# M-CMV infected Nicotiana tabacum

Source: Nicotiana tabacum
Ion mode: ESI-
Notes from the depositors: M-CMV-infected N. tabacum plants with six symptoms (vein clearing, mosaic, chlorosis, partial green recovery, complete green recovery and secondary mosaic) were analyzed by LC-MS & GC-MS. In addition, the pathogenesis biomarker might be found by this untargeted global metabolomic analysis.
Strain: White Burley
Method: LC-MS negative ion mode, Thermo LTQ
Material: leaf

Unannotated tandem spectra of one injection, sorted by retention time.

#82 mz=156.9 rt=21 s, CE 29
110.9   6; 111.8   11; 113.0   41; 137.9   9; 138.9   21; 156.9   999

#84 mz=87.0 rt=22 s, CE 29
85.9   109; 86.8   999

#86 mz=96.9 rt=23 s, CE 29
52.7   42; 96.7   999

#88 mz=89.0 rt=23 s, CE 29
71.0   1; 88.7   999

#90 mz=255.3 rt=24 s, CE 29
90.8   56; 135.0   27; 140.1   54; 149.9   51; 153.1   32; 171.0   27; 185.1   76; 190.9   35; 193.2   96; 197.2   27; 210.9   228; 212.7   84; 231.1   118; 237.0   573; 238.2   213; 245.8   161; 255.3   999

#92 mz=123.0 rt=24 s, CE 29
59.8   40; 61.8   80; 79.8   65; 94.9   17; 103.7   59; 104.8   77; 122.9   999

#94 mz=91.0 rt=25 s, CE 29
73.1   2; 88.8   10; 90.7   999

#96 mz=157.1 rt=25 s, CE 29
86.9   7; 110.8   10; 112.8   47; 113.9   6; 116.6   12; 127.9   11; 128.9   14; 138.9   31; 156.9   999

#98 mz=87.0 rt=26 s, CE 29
86.0   103; 86.8   999

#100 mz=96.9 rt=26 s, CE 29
52.7   29; 96.7   999

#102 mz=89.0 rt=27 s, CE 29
70.9   1; 88.7   999

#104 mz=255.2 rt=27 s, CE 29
88.9   62; 133.7   58; 140.8   32; 152.8   60; 180.2   48; 182.1   26; 194.5   55; 197.8   34; 210.4   145; 211.2   127; 221.1   38; 223.0   51; 224.9   48; 226.9   54; 234.4   82; 235.8   53; 236.9   427; 237.5   86; 239.2   28; 255.3   999
